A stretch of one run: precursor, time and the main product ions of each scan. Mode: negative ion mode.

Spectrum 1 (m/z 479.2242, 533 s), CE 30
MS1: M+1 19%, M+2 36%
96.960 95
101.060 91
274.330 99
298.673 90
391.754 100

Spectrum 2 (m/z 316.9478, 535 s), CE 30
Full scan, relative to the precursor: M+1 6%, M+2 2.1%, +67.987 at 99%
112.985 100

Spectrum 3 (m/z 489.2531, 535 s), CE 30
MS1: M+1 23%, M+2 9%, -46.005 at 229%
359.154 100
427.216 55
443.247 8

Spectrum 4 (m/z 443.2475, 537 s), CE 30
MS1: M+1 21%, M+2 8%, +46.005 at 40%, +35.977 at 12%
102.957 15
112.986 4
359.154 100
427.216 48

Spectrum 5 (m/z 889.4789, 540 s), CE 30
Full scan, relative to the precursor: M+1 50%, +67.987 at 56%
87.044 3
112.985 4
127.051 5
145.061 3
346.769 3
352.935 3
405.276 5
445.265 4
470.967 3
685.516 100

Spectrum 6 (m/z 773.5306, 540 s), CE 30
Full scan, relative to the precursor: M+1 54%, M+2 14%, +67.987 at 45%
101.133 6
127.051 18
145.062 13
190.824 6
281.249 18
405.277 7
423.287 44
472.908 6
599.655 5
705.543 100

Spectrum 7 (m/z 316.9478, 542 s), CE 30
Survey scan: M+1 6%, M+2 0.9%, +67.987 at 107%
112.985 100

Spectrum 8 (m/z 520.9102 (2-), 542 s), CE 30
112.985 100
173.485 8
173.494 2
180.973 32
248.961 61
316.948 6

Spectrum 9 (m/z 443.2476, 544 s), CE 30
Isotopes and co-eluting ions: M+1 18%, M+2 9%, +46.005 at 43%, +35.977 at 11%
102.957 30
112.986 6
238.931 2
359.154 100
427.184 3
427.216 43

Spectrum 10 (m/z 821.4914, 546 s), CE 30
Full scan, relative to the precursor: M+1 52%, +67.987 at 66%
127.051 5
145.061 8
252.262 3
279.233 8
405.274 4
667.505 4
685.448 4
685.517 100
685.585 4
733.654 3

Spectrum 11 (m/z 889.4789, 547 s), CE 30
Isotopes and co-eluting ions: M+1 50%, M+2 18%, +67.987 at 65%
92.104 5
127.051 7
176.077 5
204.998 5
212.224 5
279.234 7
349.179 6
400.930 6
679.242 5
685.517 100

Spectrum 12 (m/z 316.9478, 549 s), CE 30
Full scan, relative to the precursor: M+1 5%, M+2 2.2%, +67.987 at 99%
112.985 100

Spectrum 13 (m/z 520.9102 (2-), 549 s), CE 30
112.985 100
173.481 2
173.491 7
180.973 35
248.961 57
316.948 6

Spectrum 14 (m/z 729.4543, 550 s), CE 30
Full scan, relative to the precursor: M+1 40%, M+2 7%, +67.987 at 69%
112.986 77
233.117 93
278.931 21
281.249 58
311.224 100
333.205 26
525.151 24
593.476 49
615.468 44
661.519 53

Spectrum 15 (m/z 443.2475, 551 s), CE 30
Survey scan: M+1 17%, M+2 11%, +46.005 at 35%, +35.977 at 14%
102.957 57
108.043 3
112.985 15
114.148 3
170.944 4
187.155 3
357.683 3
359.154 100
361.231 3
427.216 48

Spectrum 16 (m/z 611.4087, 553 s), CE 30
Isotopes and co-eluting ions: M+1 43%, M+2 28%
209.083 84
261.898 72
352.984 87
542.380 100
548.595 75
567.268 91

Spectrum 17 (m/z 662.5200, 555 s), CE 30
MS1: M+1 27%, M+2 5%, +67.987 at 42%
127.051 28
145.062 20
279.232 10
280.236 16
281.248 7
282.252 11
311.223 16
312.226 13
338.288 9
662.519 100

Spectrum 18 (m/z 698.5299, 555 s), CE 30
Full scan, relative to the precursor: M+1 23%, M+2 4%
131.135 35
142.850 33
216.911 36
232.916 35
282.252 53
442.288 91
448.388 37
460.300 63
494.340 100

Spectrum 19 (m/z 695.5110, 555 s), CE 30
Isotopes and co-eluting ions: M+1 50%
139.942 78
185.964 82
279.233 100
281.246 82
328.772 93
368.949 90
407.329 75
409.791 94

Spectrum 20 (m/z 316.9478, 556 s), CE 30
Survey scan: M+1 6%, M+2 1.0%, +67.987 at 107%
112.985 100

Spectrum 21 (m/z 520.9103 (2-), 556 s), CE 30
112.985 100
173.490 7
180.973 36
248.960 60
316.949 5

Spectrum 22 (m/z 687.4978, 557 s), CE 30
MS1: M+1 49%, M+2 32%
85.902 47
127.051 100
145.061 50
279.232 62
359.317 46
406.123 60
406.153 44
406.278 60
493.336 59
563.284 46

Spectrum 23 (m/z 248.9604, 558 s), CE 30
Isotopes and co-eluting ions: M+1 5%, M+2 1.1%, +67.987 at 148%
75.820 3
89.648 3
101.584 3
112.985 100
122.608 3
131.141 2
144.269 2
173.483 9
173.492 9
218.683 3

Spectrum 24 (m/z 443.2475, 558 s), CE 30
75.876 4
102.957 100
112.986 25
142.065 4
170.944 10
238.932 8
350.117 4
359.154 84
408.050 4
427.216 35

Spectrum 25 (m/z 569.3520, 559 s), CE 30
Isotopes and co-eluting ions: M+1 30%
92.928 6
102.956 9
122.884 5
223.055 5
255.233 13
256.237 5
313.239 26
353.343 31
416.240 5
569.352 100

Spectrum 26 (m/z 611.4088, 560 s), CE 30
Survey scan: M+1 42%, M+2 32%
105.926 30
162.942 31
279.233 56
295.228 100
408.883 39
408.915 39

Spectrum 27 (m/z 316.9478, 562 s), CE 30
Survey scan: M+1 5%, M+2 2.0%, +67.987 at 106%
112.985 100
173.487 5

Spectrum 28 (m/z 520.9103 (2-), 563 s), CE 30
112.985 100
173.489 9
180.973 40
248.960 61
316.948 5

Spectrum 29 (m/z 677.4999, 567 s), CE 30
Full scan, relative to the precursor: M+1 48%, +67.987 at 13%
78.928 75
84.987 82
179.935 79
189.080 84
224.265 100
240.835 79
282.810 78
328.962 79
462.857 87
468.471 97

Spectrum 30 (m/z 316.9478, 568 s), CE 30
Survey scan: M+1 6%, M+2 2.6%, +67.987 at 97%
112.985 100

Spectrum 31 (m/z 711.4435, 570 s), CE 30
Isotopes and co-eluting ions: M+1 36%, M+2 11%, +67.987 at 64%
112.986 100
145.829 10
173.185 10
279.233 78
295.228 98
298.814 10
420.272 11
575.470 32
597.449 57
611.857 10

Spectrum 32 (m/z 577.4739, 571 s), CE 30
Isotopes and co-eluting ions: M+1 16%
277.217 8
278.220 13
279.233 99
280.236 100
281.239 57
295.228 47
296.231 71
297.234 26
297.243 31
314.241 16

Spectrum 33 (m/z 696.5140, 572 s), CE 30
148.811 24
148.819 30
148.827 57
148.836 77
148.845 41
148.853 35
239.202 22
277.217 100
281.248 32
282.252 21

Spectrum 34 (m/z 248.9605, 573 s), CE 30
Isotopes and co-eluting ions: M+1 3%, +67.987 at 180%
96.304 2
96.404 2
112.985 100
122.522 2
164.159 3
173.488 16

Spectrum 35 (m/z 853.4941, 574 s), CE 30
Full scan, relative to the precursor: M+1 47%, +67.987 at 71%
100.936 6
104.892 8
112.985 100
344.785 7
407.004 8
575.359 8
637.928 8
657.496 16

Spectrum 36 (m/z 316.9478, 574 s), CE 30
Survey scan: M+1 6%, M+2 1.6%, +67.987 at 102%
112.985 100

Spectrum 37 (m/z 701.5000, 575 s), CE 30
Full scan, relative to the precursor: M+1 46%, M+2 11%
102.957 9
151.040 100
232.228 8
255.233 38
426.208 8
441.857 10
445.260 21
613.081 9
628.768 10
655.424 14

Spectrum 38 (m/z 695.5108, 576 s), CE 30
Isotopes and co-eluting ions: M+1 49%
263.104 21
281.249 100
311.223 29
355.323 25
429.015 21
434.028 20
471.692 24
505.474 19
531.765 23
577.173 21

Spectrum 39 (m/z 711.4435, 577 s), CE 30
112.985 30
251.202 12
253.217 44
254.220 31
277.217 100
278.221 68
279.233 45
295.228 40
575.469 15
597.452 23

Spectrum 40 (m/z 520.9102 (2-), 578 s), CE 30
112.985 100
173.488 10
180.973 34
248.961 51
316.948 5
650.216 2

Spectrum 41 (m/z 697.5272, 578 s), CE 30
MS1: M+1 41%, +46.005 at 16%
196.203 21
215.906 23
257.882 22
281.249 45
300.974 22
366.164 21
418.114 23
459.295 28
493.338 40
661.515 100

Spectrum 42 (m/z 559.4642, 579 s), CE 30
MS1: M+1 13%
148.811 10
148.819 20
148.827 25
148.836 33
148.844 17
148.852 14
355.323 13
497.462 8
541.455 12
559.465 100

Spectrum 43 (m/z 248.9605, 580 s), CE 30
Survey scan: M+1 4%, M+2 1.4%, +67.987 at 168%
78.736 3
112.786 3
112.985 100
135.975 3
151.667 3
173.486 29
177.551 3
198.630 3

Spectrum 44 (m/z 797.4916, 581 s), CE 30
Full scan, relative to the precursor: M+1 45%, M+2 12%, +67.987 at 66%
95.052 5
127.051 6
145.062 4
242.262 4
268.724 5
275.293 5
279.233 8
280.236 6
409.069 5
661.516 100

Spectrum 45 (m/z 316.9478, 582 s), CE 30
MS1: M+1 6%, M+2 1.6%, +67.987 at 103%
112.985 100

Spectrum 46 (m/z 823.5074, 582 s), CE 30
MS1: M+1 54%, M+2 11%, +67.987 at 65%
127.051 4
145.062 5
277.217 9
278.221 5
281.249 4
445.268 2
455.503 3
669.520 5
687.430 3
687.532 100

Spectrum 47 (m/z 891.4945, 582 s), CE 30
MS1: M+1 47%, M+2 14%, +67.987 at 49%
112.985 6
127.051 7
149.977 3
200.207 4
281.248 4
445.269 6
473.077 4
687.532 100
687.596 7

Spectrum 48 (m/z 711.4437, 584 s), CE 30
112.986 23
251.202 14
252.205 11
253.217 37
254.221 32
277.217 100
278.221 67
279.233 33
295.227 18
597.450 16

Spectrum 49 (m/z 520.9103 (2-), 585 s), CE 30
82.642 5
112.985 100
124.551 4
173.485 25
173.493 6
180.973 39
212.994 4
248.961 61
316.947 5
406.186 4

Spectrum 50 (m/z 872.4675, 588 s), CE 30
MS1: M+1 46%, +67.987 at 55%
112.985 3
140.011 2
277.217 100
279.233 71
474.262 3
476.277 6
736.493 20

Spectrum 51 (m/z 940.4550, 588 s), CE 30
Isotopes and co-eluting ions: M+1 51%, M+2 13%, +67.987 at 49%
112.986 15
140.011 2
277.217 100
279.233 76
309.838 2
317.801 2
406.973 3
474.265 3
476.278 5
736.492 33

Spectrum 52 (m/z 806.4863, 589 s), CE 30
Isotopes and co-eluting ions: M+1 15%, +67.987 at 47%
140.011 6
277.217 100
278.221 96
279.236 65
280.237 75
280.253 10
281.239 23
475.267 6
502.244 6
738.497 13

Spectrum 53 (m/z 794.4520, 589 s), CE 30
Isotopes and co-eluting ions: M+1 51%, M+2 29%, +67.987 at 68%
107.918 4
115.970 4
168.789 4
234.764 4
277.217 100
279.233 81
296.360 4
501.721 4
611.904 4
736.494 12

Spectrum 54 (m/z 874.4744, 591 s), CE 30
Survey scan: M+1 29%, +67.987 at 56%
83.935 17
277.217 100
278.221 97
279.234 34
280.236 46
324.164 18
406.884 22
700.428 22
721.671 18
738.500 32

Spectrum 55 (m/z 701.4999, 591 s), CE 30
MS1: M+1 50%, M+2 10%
136.017 7
151.040 100
255.233 38
418.148 4
426.332 4
445.260 9
608.863 3
610.890 4
633.489 11
678.913 4

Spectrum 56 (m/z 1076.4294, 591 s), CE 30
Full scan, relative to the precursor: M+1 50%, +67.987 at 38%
112.985 65
113.985 35
142.157 33
263.267 34
277.217 100
279.233 42
281.072 39
488.394 35
736.487 60
847.690 36

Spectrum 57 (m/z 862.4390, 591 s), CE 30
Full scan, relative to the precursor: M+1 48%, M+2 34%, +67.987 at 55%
277.218 100
279.233 61
315.762 20
396.247 22
407.194 20
409.766 24
528.435 20
708.188 23
736.490 30
795.263 20

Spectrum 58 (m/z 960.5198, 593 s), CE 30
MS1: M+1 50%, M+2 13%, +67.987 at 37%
112.985 100
180.972 4
221.111 2
277.217 3
279.233 4

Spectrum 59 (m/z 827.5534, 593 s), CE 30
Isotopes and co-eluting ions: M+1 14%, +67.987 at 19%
168.043 6
225.072 5
277.218 66
278.221 98
279.222 21
279.233 52
280.237 100
281.239 56
282.242 14
767.533 12

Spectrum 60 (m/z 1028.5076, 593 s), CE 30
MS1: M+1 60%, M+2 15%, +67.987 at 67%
107.118 4
112.985 100
180.973 12
220.929 4
334.901 4
424.495 4
474.877 4
553.091 4
599.008 4
602.717 4

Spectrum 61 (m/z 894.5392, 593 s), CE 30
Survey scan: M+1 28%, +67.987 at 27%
112.986 100
113.989 6
115.970 5
287.240 6
288.111 6
372.083 6
592.642 8
616.350 6
640.510 6

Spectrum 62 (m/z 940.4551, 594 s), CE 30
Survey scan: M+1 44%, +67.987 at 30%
75.030 6
112.985 10
140.011 8
145.034 8
277.217 100
279.233 67
281.124 7
736.493 30
759.161 9

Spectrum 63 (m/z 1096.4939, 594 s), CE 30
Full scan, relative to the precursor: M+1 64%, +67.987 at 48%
101.926 13
112.985 100
113.086 14
157.104 12
181.125 12
216.856 12
223.913 11
383.169 13
452.011 12
564.874 13

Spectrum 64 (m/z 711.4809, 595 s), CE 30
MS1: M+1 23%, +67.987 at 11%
253.217 25
254.221 28
275.202 22
277.217 100
278.221 73
279.233 18
280.237 18
643.481 31
659.515 44
661.516 17

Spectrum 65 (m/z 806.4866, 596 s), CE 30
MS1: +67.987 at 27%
120.023 13
186.865 13
277.217 100
278.221 100
279.236 57
280.236 61
281.239 37
322.150 14
477.283 15
738.497 17

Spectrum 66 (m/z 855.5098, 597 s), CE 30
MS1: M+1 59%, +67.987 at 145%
112.985 100
137.901 5
195.949 6
399.334 5
449.685 5
659.516 22

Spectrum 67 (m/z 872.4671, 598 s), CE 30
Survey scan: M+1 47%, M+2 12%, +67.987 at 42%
112.985 5
277.217 100
279.233 79
407.277 3
458.268 3
462.724 3
474.264 4
476.278 4
736.493 29
783.622 4

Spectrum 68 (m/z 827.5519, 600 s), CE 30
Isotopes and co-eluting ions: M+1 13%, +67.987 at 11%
175.011 6
277.217 69
278.221 99
279.222 20
279.233 67
280.237 100
281.239 64
282.242 15
767.532 17
799.273 5

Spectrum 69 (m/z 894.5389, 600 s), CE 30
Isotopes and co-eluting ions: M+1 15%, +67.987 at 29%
106.847 7
112.986 100
181.840 6
202.905 6
373.267 7
480.588 6
540.587 8
607.356 6
646.851 7
728.580 6

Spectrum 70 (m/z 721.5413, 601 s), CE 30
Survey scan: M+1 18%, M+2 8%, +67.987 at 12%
78.959 4
168.043 18
169.046 5
659.514 5
660.515 11
661.520 100

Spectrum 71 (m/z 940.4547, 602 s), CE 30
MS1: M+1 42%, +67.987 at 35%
112.985 19
193.001 12
277.217 100
279.233 87
405.711 14
482.429 14
544.778 14
646.055 14
736.493 39
775.154 12

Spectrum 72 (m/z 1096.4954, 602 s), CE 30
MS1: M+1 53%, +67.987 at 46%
112.985 100
142.888 8
180.973 16
290.298 8
406.682 10
688.658 8
748.400 8
861.765 8
949.493 9
999.000 8

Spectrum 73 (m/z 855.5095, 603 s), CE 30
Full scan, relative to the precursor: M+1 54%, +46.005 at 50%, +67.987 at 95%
89.000 4
112.985 100
292.234 4
316.684 5
433.105 5
659.511 20
806.406 4

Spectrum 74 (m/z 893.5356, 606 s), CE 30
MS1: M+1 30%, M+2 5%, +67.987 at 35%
112.985 100
232.840 3
279.233 3
316.796 3
336.004 3
468.813 4
529.721 3
689.550 4
765.523 4

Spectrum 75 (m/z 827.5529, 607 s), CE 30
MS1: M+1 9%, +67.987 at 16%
225.052 11
254.231 11
277.218 75
278.221 100
279.233 99
280.237 97
281.239 51
288.865 11
406.843 11
767.535 20

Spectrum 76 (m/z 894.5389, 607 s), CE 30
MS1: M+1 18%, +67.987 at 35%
99.892 9
104.952 9
112.985 100
136.874 9
279.233 14
295.226 8
406.196 10
656.639 9
684.359 9
700.094 8

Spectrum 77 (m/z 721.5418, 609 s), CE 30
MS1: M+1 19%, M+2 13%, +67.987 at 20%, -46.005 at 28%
78.959 5
168.043 18
169.046 4
455.500 3
619.675 3
646.384 3
659.512 4
660.517 11
661.520 100
671.511 4

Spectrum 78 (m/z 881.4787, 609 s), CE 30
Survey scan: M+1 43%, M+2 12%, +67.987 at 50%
112.985 22
152.996 7
255.233 43
279.233 100
304.111 6
391.225 7
406.745 7
645.883 6
745.503 71
825.640 6

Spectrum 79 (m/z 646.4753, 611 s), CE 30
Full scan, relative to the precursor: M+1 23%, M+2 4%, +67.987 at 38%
140.011 19
277.217 10
281.249 97
282.252 100
295.228 82
296.231 82
313.238 12
314.243 11
578.489 18
600.470 52

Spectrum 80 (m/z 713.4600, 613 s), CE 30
112.985 14
140.012 8
253.217 82
254.221 52
279.233 100
280.236 75
281.249 10
295.228 15
599.464 9
645.503 8

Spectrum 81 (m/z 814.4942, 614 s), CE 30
112.985 9
255.234 28
256.236 12
265.217 14
266.221 19
277.217 41
279.233 100
280.236 70
291.197 9
746.506 34

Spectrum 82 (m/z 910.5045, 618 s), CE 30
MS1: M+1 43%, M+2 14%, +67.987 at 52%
112.985 100
148.809 7
148.818 12
148.827 22
148.837 26
148.846 18
148.854 11
234.974 6
300.863 6
589.703 6

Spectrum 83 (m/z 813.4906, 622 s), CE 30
255.233 20
265.217 22
266.221 13
277.218 10
278.220 9
278.328 9
279.233 100
280.237 17
406.884 11
745.503 9

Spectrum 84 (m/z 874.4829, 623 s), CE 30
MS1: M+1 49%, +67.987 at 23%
279.233 100
476.278 6
738.508 13

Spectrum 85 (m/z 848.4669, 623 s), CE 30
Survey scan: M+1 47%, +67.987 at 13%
255.233 39
277.217 100
279.233 15
280.237 4
406.737 5
406.819 5
452.278 6
712.492 30
723.803 5
802.306 5

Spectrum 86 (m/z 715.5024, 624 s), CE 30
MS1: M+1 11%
140.011 5
255.233 31
256.236 34
257.239 21
258.241 5
277.217 57
278.221 100
279.223 59
280.226 22
454.284 5

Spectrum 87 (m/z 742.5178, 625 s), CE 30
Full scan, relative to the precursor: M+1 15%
89.024 6
119.035 8
277.217 5
279.233 81
280.237 100
281.238 73
282.242 46
283.245 6
534.489 9
742.528 5

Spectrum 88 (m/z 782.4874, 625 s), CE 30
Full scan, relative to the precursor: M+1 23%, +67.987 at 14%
255.233 16
256.235 9
277.217 53
278.220 46
279.234 100
281.249 54
459.724 7
685.962 7
690.766 7
714.500 8

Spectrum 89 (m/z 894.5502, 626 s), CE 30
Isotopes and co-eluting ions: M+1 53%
112.985 100
279.233 9

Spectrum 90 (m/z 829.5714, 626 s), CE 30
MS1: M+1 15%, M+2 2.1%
168.043 3
279.233 77
280.236 100
281.239 54
282.242 15
505.313 2
506.317 3
507.318 2
769.549 10

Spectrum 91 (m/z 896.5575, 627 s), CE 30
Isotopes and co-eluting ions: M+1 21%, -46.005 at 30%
112.985 100
113.989 9
114.989 4
186.078 3
201.239 3
227.076 3
279.232 4
328.137 4
342.044 4
724.156 4

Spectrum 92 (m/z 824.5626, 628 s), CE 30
168.043 5
224.069 3
255.233 9
257.228 3
277.217 96
279.233 100
301.218 8
502.296 3
504.309 4
764.522 9

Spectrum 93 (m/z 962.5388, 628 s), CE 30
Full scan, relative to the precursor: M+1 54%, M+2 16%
112.985 100
149.090 6
255.968 6
356.250 7
407.086 7
422.836 7
507.940 7
589.665 6
722.446 7

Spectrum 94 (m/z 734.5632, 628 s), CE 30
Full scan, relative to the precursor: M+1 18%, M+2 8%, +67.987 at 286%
78.959 4
168.043 16
673.526 6
674.465 3
674.532 100
674.600 3

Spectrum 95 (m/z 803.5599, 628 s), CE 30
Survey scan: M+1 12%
253.217 32
254.221 33
255.233 35
256.236 37
277.217 85
278.221 100
279.221 27
279.234 40
280.237 70
281.238 30

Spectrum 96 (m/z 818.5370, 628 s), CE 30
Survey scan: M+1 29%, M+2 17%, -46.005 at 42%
148.811 2
148.821 3
148.831 6
148.842 4
148.851 3
279.233 100
280.236 17
281.239 6
504.311 3
766.538 5

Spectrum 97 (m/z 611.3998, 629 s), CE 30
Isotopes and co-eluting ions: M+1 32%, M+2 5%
79.013 1
79.957 2
176.973 1
262.797 1
282.268 1
293.834 1
395.389 27
474.300 1
531.443 1
611.399 100

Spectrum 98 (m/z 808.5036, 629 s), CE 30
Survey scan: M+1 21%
277.218 11
278.220 7
279.233 100
280.236 97
281.239 38
283.263 7
404.936 6
614.030 6
700.520 6
740.514 10

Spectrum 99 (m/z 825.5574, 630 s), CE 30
255.233 14
256.236 6
277.217 76
278.221 55
279.233 100
280.237 53
301.218 6
302.221 9
371.990 6
765.528 10

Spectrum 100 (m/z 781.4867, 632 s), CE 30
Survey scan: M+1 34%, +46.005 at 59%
214.815 8
255.233 42
256.236 30
277.217 100
278.221 68
399.834 8
411.238 8
645.477 8
673.055 7
713.501 12

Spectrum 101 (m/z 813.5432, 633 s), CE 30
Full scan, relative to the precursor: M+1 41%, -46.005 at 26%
112.985 100
118.969 6
168.043 7
230.955 7
265.216 6
279.233 11
290.106 7
500.815 7
674.831 7
685.529 28

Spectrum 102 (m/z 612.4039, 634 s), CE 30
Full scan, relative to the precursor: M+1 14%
285.289 4
395.390 9
396.393 13
411.335 3
484.689 4
485.960 4
496.318 4
597.076 4
597.452 4
612.402 100

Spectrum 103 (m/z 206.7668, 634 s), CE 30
82.123 18
99.490 18
103.213 24
105.661 19
145.840 20
166.704 21
173.483 76
173.492 100

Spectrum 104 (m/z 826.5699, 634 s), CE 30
279.233 100
504.311 4
766.541 4

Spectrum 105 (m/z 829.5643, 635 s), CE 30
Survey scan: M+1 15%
168.043 3
278.221 3
279.233 77
280.236 100
281.239 55
282.241 13
505.312 2
506.315 3
507.318 3
769.549 11

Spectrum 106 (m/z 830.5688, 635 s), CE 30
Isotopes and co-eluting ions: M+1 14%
278.222 2
279.233 67
280.236 100
281.239 60
282.241 27
283.245 6
506.318 2
770.552 11

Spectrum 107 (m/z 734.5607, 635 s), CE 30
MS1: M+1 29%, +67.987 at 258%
78.959 3
148.815 3
148.825 4
148.835 6
148.846 4
148.855 3
168.043 14
673.530 6
674.532 100
674.601 2

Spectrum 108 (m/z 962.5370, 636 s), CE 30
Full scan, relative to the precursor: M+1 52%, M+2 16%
94.025 3
112.985 100
155.963 3
180.973 5
279.233 7
404.405 3
414.858 4
500.428 3

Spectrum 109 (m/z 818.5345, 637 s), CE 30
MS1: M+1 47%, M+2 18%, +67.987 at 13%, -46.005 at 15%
277.217 3
279.233 100
280.237 18
281.240 6
504.310 4
766.540 4

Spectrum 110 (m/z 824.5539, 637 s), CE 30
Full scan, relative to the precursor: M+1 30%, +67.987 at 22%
255.233 4
277.217 67
279.233 100
280.236 15
301.217 4
409.784 3
504.310 3
534.789 3
764.526 6
817.033 3

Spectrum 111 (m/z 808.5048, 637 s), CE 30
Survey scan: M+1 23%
271.046 10
277.218 22
278.221 18
279.233 100
280.236 96
281.238 48
406.212 11
437.270 11
473.442 11
740.511 20

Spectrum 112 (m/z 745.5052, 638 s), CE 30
78.959 2
168.043 20
279.233 3
685.529 100

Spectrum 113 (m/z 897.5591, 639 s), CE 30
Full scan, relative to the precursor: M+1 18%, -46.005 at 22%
96.014 12
112.985 100
306.024 13
407.175 12
407.207 17
420.076 16
549.798 13
557.963 13
726.994 15
870.610 16

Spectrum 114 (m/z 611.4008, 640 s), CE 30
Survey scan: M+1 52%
150.047 2
338.758 2
358.424 2
394.908 2
395.390 26
611.399 100

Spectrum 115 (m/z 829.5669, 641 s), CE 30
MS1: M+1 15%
168.043 3
277.217 4
278.221 4
279.233 75
280.236 100
281.239 56
282.240 13
505.313 3
506.316 3
769.549 10

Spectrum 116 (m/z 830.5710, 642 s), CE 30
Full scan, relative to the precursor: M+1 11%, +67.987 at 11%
168.043 4
278.221 9
279.233 77
280.236 100
281.239 77
282.242 32
283.244 5
487.782 4
507.318 4
770.553 13

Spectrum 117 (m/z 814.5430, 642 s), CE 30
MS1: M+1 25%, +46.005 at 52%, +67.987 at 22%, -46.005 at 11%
112.985 100
160.188 11
267.234 30
275.897 12
279.233 55
314.147 11
406.744 13
410.709 12
582.762 12
686.535 26

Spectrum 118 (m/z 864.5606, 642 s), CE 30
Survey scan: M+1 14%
152.996 29
241.012 52
279.232 38
283.265 28
407.856 33
512.698 23
710.718 24
844.076 23
856.849 27
864.559 100

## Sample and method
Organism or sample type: Helicoverpa armigera
Mass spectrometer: Thermo Fusion Tribrid Orbitrap
Study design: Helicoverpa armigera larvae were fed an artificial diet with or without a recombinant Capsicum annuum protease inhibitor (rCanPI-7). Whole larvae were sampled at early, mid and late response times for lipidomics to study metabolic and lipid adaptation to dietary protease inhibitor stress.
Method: negative mode
Time: late response (48 h)
Treatment: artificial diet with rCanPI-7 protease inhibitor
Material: whole larvae
Medium: artificial diet
Data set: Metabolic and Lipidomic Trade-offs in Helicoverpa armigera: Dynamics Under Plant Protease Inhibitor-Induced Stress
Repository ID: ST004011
